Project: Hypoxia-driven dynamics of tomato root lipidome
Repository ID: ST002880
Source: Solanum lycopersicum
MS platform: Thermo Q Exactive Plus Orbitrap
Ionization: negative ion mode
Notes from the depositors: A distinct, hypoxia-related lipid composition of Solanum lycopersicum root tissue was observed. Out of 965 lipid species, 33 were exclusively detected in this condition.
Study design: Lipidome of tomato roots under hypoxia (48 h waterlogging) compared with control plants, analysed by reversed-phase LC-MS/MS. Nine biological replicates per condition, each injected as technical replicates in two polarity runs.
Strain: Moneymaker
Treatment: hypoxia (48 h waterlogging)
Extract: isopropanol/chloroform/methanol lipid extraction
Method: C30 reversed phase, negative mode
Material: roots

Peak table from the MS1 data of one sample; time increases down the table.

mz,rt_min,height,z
315.2540,1.45,1.0e5,-
493.1046,1.45,8.6e4,-
115.9148,1.45,8.4e4,-
524.0481,1.45,7.8e4,-
287.9035,1.45,7.3e4,-
379.1408,1.45,5.9e4,-
206.9721,1.45,5.7e4,-
257.0486,1.47,3.8e5,1
267.1965,1.47,6.3e4,-
440.2242,1.47,6.1e4,-
113.0227,1.50,1.2e5,-
144.9793,1.50,7.6e4,-
277.1445,1.50,7.6e4,-
112.9883,1.53,1.1e5,-
540.1176,1.58,4.1e5,1
271.0644,1.58,2.0e5,-
297.1707,1.58,8.1e4,-
229.1805,1.58,6.8e4,-
397.2264,1.58,6.7e4,-
562.3149,1.61,3.4e5,1
474.2624,1.61,3.2e5,1
688.3735,1.61,2.3e5,1
131.0337,1.61,2.3e5,-
316.0619,1.61,1.6e5,-
144.9161,1.61,1.2e5,-
158.9898,1.61,9.9e4,-
128.0340,1.61,9.6e4,-
186.1128,1.61,8.0e4,-
119.9229,1.61,7.6e4,-
280.0755,1.61,7.4e4,-
180.9725,1.61,5.7e4,-
134.0459,1.61,5.5e4,-
160.9344,1.63,1.9e5,-
158.9799,1.63,1.0e5,-
249.1494,1.63,8.5e4,-
116.0339,1.63,6.6e4,-
233.0663,1.63,6.2e4,-
293.3392,1.63,6.1e4,-
442.1078,1.66,7.1e4,-
441.1099,1.66,6.2e4,-
